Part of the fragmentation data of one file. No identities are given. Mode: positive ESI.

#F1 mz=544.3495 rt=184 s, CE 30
124.0756:8 128.0703:5 138.0909:8 156.1013:5 164.1066:4 204.1375:5 249.1604:4 255.1585:5 268.1679:5 269.1176:4 291.9746:4 331.8771:7 343.3142:4 368.2411:4 504.3192:5 515.6694:6 524.8319:4 532.6757:5 533.0045:8 534.8201:4 538.3425:35 538.6781:27 544.3478:100

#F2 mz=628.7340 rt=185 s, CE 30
138.0909:3 144.0910:3 150.0909:3 156.1014:13 162.0910:3 164.1069:3 195.1125:4 243.1597:3 285.6850:2 311.7016:2 347.8912:2 356.2272:4 430.2737:2 537.6764:3 597.3491:3 600.3895:3 613.7223:3 614.0590:3 617.0547:3 619.9142:2 622.0686:6 622.3947:23 622.7321:25 623.0615:11 623.3699:4 623.6478:3 624.3973:2 628.7322:100

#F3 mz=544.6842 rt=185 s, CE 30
124.0753:11 128.0704:14 131.0832:11 138.0908:12 144.0910:25 150.0908:15 156.1017:16 157.0987:26 162.0909:11 164.1064:14 171.0068:7 176.1063:9 195.1120:10 259.9237:7 268.1671:12 334.2129:12 336.0178:9 373.1103:9 510.3253:13 515.9946:13 532.6705:31 533.0027:13 535.8369:13 538.3457:73 538.6775:53 539.0105:41 544.6824:100

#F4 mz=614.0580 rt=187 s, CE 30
138.0909:4 144.0911:5 157.0988:5 164.1065:3 195.1120:3 268.1673:4 290.1817:3 324.2065:3 327.2042:4 335.8769:2 364.2262:3 372.8989:3 373.2337:4 401.2502:6 409.9211:5 410.2563:4 545.6766:2 573.6927:4 574.0249:3 585.3751:3 602.0468:3 602.3789:6 602.7141:3 607.7176:23 608.0514:28 608.3845:19 608.7170:4 614.0559:100

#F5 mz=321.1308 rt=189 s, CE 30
105.9815:1 127.9602:1 145.1807:1 209.2026:1 211.9769:1 268.0185:1 321.1304:100

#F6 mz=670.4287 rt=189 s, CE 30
138.0909:4 144.0909:2 150.0909:2 156.1013:7 157.0990:2 164.1067:4 176.1066:2 190.1218:2 195.1125:4 352.2281:4 356.7217:2 636.0745:2 641.4115:2 642.0840:3 647.4164:2 655.4166:5 655.7495:5 658.4152:4 658.7497:2 661.4326:4 663.7590:2 664.0884:19 664.4250:22 664.7595:16 665.4212:3 665.9196:3 666.1769:3 670.4267:100

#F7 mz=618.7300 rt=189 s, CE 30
138.0910:4 144.0910:4 150.0909:3 164.1069:2 195.1125:4 290.1819:2 331.8756:2 346.2216:2 373.2337:3 420.2704:3 578.3651:4 578.7007:5 584.7072:3 590.0490:2 590.3755:3 603.7169:2 606.7158:5 607.0475:9 607.3810:4 609.3893:3 612.3900:30 612.7239:27 613.0571:16 613.3851:3 613.8894:4 614.1425:2 614.3898:2 618.7280:100

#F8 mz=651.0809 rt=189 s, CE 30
144.0910:3 156.1013:2 195.1123:3 268.1674:3 290.1818:2 298.8551:3 327.2042:6 336.7086:2 364.2273:3 372.9002:2 373.2336:3 392.2440:3 401.2482:4 409.9220:4 446.9451:4 447.2794:3 497.3108:2 525.6626:2 610.7146:2 611.0501:3 636.0661:3 639.0671:5 639.3989:4 644.4057:2 644.7400:19 645.0743:24 645.4092:11 651.0787:100

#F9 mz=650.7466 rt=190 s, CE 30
144.0912:3 157.0991:3 268.1677:3 298.8542:2 323.7013:4 327.2054:3 364.2282:3 369.9033:2 372.8991:2 401.2516:3 409.9230:5 410.2581:4 525.9988:2 622.0679:2 622.3948:3 627.9070:4 635.7341:2 636.0609:3 639.0675:4 639.4011:5 641.9028:5 644.0717:2 644.4053:6 644.7401:24 645.0748:27 645.4042:7 646.1638:2 650.7452:100

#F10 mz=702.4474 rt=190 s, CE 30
150.0914:2 156.1013:7 164.1070:2 190.1225:2 195.1128:3 268.1679:2 667.7523:2 675.9302:3 676.4365:2 680.4343:6 680.6859:4 680.9383:2 687.0999:5 687.4364:3 687.7694:3 690.7701:2 692.9409:2 695.7801:6 696.1135:12 696.4419:19 696.7768:15 697.0851:5 697.4422:7 697.6906:5 697.9421:4 698.1884:3 698.4413:2 702.4469:100

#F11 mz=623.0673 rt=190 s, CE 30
136.0754:4 138.0908:5 156.1017:3 157.0993:3 162.0911:4 164.1063:4 176.1065:3 195.1126:4 235.1613:4 281.1750:3 290.6965:3 342.2246:3 364.2258:3 379.2476:3 387.9185:5 424.9407:5 589.0439:4 600.3793:3 600.8893:3 607.7162:3 608.0471:3 608.3765:3 611.3906:5 613.8972:3 616.7271:12 617.0600:30 617.3949:31 623.0654:100

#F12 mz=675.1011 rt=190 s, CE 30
144.0913:2 150.0909:2 156.1016:10 157.0993:2 164.1066:3 170.1065:3 190.1222:3 195.1127:4 268.1672:3 424.9416:4 442.2896:2 584.0403:2 646.0794:2 646.7514:2 652.8851:2 659.7550:3 660.0936:8 660.4252:6 662.7601:3 663.4217:2 668.4238:2 668.7591:30 669.0945:27 669.1514:2 669.4308:14 670.1758:5 670.4291:3 675.0983:100

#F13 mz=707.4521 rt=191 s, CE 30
150.0909:2 156.1015:5 157.0988:1 164.1067:2 176.1065:2 190.1221:2 195.1128:4 323.7016:1 434.9446:1 678.7685:2 679.1033:3 686.4348:2 692.4384:7 692.7706:5 695.1091:2 695.4438:3 695.7767:3 697.9429:2 698.4360:2 698.9385:2 700.7759:2 701.1110:18 701.4460:28 701.7823:9 702.0853:2 702.6929:2 703.1924:1 707.4481:100

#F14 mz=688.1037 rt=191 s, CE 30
144.0907:3 157.0989:3 164.1064:3 195.1125:4 268.1667:4 281.1749:3 298.8531:3 327.2047:3 335.8770:3 364.2269:5 372.8987:2 373.2340:3 401.2512:3 409.9216:4 410.2568:3 446.9463:3 447.2799:3 563.0193:2 672.7514:2 673.0793:2 676.0904:4 676.4250:5 681.7621:13 682.0966:24 682.4296:14 682.7591:3 683.4267:2 688.1008:100

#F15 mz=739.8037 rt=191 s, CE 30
156.1013:5 164.1068:3 176.1069:2 195.1124:3 268.1667:2 367.2364:2 467.2970:2 469.9657:2 708.4184:2 711.1150:2 711.4495:2 724.4520:2 724.7861:5 725.1208:6 727.4595:2 727.7900:4 728.1216:2 730.9612:2 733.1323:4 733.4622:19 733.7960:20 734.1185:13 734.4357:5 734.7111:2 734.9617:3 735.2166:2 735.4647:3 739.7988:100

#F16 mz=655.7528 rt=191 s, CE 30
138.0913:3 144.0910:3 157.0988:3 164.1066:4 190.1222:3 195.1122:3 249.1599:2 255.1585:2 383.2464:3 416.9322:3 420.2716:2 457.2920:3 530.3354:2 621.3982:4 621.7293:3 626.7392:3 643.7400:7 644.0705:9 646.9077:4 649.4127:23 649.7468:29 650.0801:18 650.4084:3 650.9053:4 651.1617:4 651.4139:3 651.6637:3 655.7510:100

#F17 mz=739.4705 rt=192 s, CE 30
156.1016:4 157.0994:3 164.1064:2 190.1225:4 195.1124:2 268.1677:2 504.3197:2 705.4499:3 710.4546:3 710.7862:2 717.9554:2 718.1225:3 718.4521:3 723.7899:3 724.4557:3 724.7916:4 729.9570:2 730.4567:2 730.9586:2 732.7992:6 733.1342:16 733.4640:14 733.7994:11 734.1105:5 734.7084:3 734.9637:6 735.2131:2 739.4681:100

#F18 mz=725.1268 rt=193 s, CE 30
164.1067:2 190.1226:2 195.1130:2 268.1678:3 281.1759:2 290.1825:4 327.2062:3 335.8774:3 364.2285:3 372.9007:2 401.2524:3 409.9233:2 410.2578:3 438.2739:3 446.9455:2 455.9500:2 684.7629:3 685.0967:2 709.7742:4 710.1035:4 710.4458:3 713.1123:2 713.4472:4 718.4512:2 718.7848:15 719.1196:19 719.4534:13 725.1249:100

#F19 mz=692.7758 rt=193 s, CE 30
144.0910:3 157.0990:4 164.1066:2 190.1214:2 195.1125:4 268.1672:4 281.1748:3 368.8998:2 374.9077:2 405.9219:2 453.9518:2 460.2901:2 482.3050:2 658.7499:3 663.7542:2 677.4219:3 677.7557:3 678.0943:2 680.7626:7 681.0947:7 681.4274:3 683.1888:2 683.4427:2 686.4337:16 686.7676:28 687.1019:14 687.6819:2 692.7725:100

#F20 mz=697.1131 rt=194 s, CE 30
157.0992:2 195.1125:4 248.1693:2 270.1647:3 274.1679:2 281.1749:3 290.6956:2 338.7064:2 346.2307:2 379.2461:3 424.9402:2 461.9635:5 462.7824:2 577.7032:2 654.9036:5 662.7549:2 663.0937:2 681.7656:4 682.0934:8 682.4319:4 685.4365:2 688.4232:9 690.4320:7 690.7701:8 691.1074:14 691.4426:16 692.6907:7 697.1113:100

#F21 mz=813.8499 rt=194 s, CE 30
176.1066:3 195.1123:3 268.1673:3 430.2728:2 467.2975:4 518.3329:2 785.1663:2 791.7509:5 792.0016:4 792.5001:3 798.1671:4 798.5015:3 798.8328:6 799.1691:4 801.5079:3 801.8409:3 802.1726:3 805.0086:2 807.1785:8 807.5082:13 807.8400:23 808.1638:14 808.5008:4 808.7640:7 809.0146:4 809.2596:4 809.5052:2 813.8418:100

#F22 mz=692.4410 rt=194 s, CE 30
144.0911:3 156.1017:4 157.0993:3 164.1067:4 195.1124:2 221.1277:2 255.1583:2 268.1679:2 327.2054:3 360.2282:2 443.2781:2 482.3050:2 670.6783:3 677.4254:3 677.7588:2 680.4349:2 680.7605:4 681.0955:7 682.6811:2 682.9288:2 683.4422:5 686.0970:5 686.4341:18 686.7681:23 687.1006:3 687.4324:6 687.6883:5 692.4391:100

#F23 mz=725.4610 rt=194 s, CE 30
156.1016:2 157.0989:2 195.1126:2 255.1597:2 261.1591:1 268.1676:2 327.2050:2 446.9452:2 455.9489:2 704.2018:1 704.4498:2 710.1132:1 710.4465:2 713.1134:2 713.4489:2 715.9543:2 716.1972:2 716.7027:2 718.7894:4 719.1188:14 719.4557:12 719.7891:5 720.4513:9 720.7033:10 720.9551:12 721.2090:3 721.4548:2 725.4586:100

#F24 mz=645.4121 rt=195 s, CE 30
136.0753:3 138.0911:4 144.0904:3 156.1015:5 157.0992:3 162.0908:3 164.1069:4 195.1123:4 212.1409:3 285.3562:3 290.1889:4 298.8610:3 336.2154:2 372.9060:5 424.2809:3 455.1678:3 539.3438:2 616.4031:2 620.2735:2 624.7239:2 630.7289:4 639.0718:19 639.4034:21 639.7391:14 640.6562:5 640.9073:15 641.1577:6 645.4102:100

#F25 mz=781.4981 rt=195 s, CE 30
162.0910:3 164.1068:3 176.1067:2 195.1127:5 249.1593:2 349.7166:2 471.9681:2 548.6845:2 577.3676:2 746.8108:2 752.8189:2 753.1469:2 758.4827:2 760.4808:2 766.1455:2 766.4817:8 766.8209:5 769.7283:2 772.5037:3 774.8203:4 775.1564:16 775.4905:21 775.8282:12 776.1395:4 776.7337:3 776.9888:5 777.2341:3 781.4944:100

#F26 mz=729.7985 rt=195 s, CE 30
150.0910:2 156.1015:3 162.0909:2 164.1066:3 195.1124:3 268.1670:2 368.8982:2 405.9227:2 457.2918:2 689.7626:3 707.6993:2 707.9509:3 708.1997:3 708.4472:6 714.7814:4 717.7874:5 718.1190:6 718.4537:3 720.9575:3 723.4579:18 723.7925:22 724.1246:17 724.7023:5 724.9517:6 725.2048:5 725.4553:10 725.7073:2 729.7949:100

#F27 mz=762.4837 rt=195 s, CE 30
157.0995:4 255.1596:3 268.1672:2 364.2285:3 373.2346:3 401.2515:3 407.2581:3 438.2719:2 447.2796:4 455.9501:3 529.9969:3 608.7118:3 728.1232:2 741.1253:3 747.1296:5 747.4623:7 750.4695:6 750.7999:3 753.4605:8 753.9650:6 755.8087:8 756.1419:19 756.4790:16 756.8105:10 757.4732:3 757.7260:3 758.2258:2 762.4807:100

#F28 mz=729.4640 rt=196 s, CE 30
156.1012:2 157.0989:2 164.1066:2 176.1067:2 195.1120:3 268.1664:3 677.3832:2 689.4330:2 689.7687:2 695.1042:2 703.4468:2 707.9505:2 708.1938:4 714.4427:5 714.7753:3 717.4373:3 717.7816:7 718.1163:5 719.9079:2 720.4577:4 722.7852:3 723.1149:5 723.4566:17 723.7911:19 724.4515:2 724.9562:7 725.2068:4 729.4647:100

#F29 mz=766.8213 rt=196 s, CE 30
164.1068:2 176.1068:2 195.1129:3 255.1601:2 281.1749:2 457.2937:3 502.9865:2 726.7890:3 751.1400:3 751.4661:2 751.8043:4 754.8091:3 755.1432:6 755.2181:2 755.4774:4 757.4827:2 757.9763:4 758.4874:2 760.4810:14 760.8145:17 761.1482:15 761.4830:3 761.7322:5 761.9807:3 762.2339:2 762.4783:5 762.7316:3 766.8174:100

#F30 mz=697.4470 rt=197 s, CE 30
144.0911:2 162.0908:2 164.1067:2 190.1223:3 195.1130:2 235.1621:2 268.1672:3 270.1646:2 281.1752:2 645.8958:2 654.9010:3 663.4219:2 668.7665:2 676.4243:3 682.0988:3 682.4321:4 682.7657:4 685.7681:2 688.4225:6 688.9310:2 691.1042:13 691.4406:14 691.7772:6 692.1048:2 692.6865:6 692.9371:7 693.1871:5 697.4417:100
